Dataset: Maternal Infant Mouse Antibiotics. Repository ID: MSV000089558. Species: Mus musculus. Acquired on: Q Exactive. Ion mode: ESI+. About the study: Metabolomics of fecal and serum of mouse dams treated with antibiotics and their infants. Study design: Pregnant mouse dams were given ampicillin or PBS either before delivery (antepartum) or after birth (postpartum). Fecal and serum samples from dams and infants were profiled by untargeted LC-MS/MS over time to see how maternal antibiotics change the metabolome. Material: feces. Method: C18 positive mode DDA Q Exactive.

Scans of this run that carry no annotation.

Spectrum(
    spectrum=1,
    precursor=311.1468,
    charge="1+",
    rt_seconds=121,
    ions=[(311.1468,100),(84.0810,8),(293.1363,7),(91.8919,7),(70.0655,6),(292.1659,5),(86.0966,5),(248.9014,5),(177.0497,4),(72.0813,4),(264.8567,4),(85.0287,3),(264.1520,3),(156.0770,3),(147.1890,3),(111.1123,3)]
)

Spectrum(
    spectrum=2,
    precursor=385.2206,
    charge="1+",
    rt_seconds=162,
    ions=[(385.2201,100),(84.0810,5),(86.0966,4),(110.0715,3),(260.0586,3),(133.1014,3),(81.0701,3),(121.0648,2),(95.0492,2),(91.8929,2),(367.2081,2),(350.2338,2),(124.0756,2),(93.0701,2),(109.0650,2),(70.0656,2),(102.0914,2),(204.0398,2),(89.0597,2),(175.1119,2),(107.0856,2),(62.0605,2)]
)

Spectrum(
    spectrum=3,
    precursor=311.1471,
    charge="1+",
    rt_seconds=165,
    ions=[(311.1471,100),(292.1523,21),(293.1732,20),(81.0701,18),(105.0700,17),(126.0915,17),(154.0864,16),(93.0700,13),(119.0856,13),(172.0065,12),(111.0806,12),(99.0806,11),(133.1012,11),(107.0859,11),(125.0963,11),(292.1736,11),(95.0856,11),(109.0650,11),(293.1375,11),(69.0703,10),(163.1117,10),(70.0654,9)]
)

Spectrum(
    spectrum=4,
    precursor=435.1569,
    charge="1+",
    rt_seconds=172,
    ions=[(435.1566,100),(86.0967,25),(109.1015,22),(121.1012,22),(81.0701,21),(137.0962,20),(305.0930,18),(95.0493,18),(111.0805,18),(95.0857,17),(119.0858,16),(123.1171,15),(120.0809,14),(109.0650,14),(72.0811,13),(319.2277,13),(147.1171,13),(84.0809,12),(70.0656,11),(133.1014,11),(225.0759,11),(149.0234,10)]
)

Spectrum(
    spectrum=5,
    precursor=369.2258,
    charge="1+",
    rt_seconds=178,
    ions=[(369.2253,100),(182.0816,4),(144.1021,3),(166.0868,3),(81.0702,3),(207.1383,3),(241.0983,3),(191.0815,3),(84.0810,2),(120.0809,2),(95.0856,2),(351.2144,2),(164.0707,2),(109.1013,2),(119.0859,2),(133.1014,2),(121.1014,2),(225.1107,2),(129.0549,2),(174.0551,2),(123.1170,2),(105.0700,1)]
)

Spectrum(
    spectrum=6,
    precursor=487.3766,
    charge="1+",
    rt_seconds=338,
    ions=[(487.3759,100),(95.0856,4),(109.1015,4),(123.0443,4),(191.1071,3),(151.0755,3),(91.8925,3),(189.1276,3),(107.0856,3),(81.0702,3),(149.0961,3),(432.1633,2),(123.0807,2),(158.9650,2),(285.8546,2),(93.9001,2),(205.1226,2),(281.8409,2),(357.3096,2),(312.9591,2),(193.2176,2),(143.8269,2)]
)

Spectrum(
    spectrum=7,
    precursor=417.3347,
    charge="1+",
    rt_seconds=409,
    ions=[(417.3344,100),(97.0649,12),(95.0858,9),(91.8915,9),(119.0858,8),(123.1170,7),(109.1013,7),(121.1016,6),(83.0857,6),(400.3344,6),(81.0702,6),(162.0194,5),(316.7000,5),(109.0650,5),(230.0837,4),(225.9622,4),(121.9575,4),(57.0705,4)]
)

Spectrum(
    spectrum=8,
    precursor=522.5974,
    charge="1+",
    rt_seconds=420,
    ions=[(522.5974,100),(81.0701,17),(95.0856,13),(133.1015,11),(184.0737,10),(57.0704,10),(149.1326,9),(69.0702,9),(105.0700,8),(131.0858,7),(123.1169,7),(93.0699,7),(291.8351,7),(294.2169,6),(82.9560,6),(67.0546,6),(280.2057,6),(376.8554,6),(55.0547,6)]
)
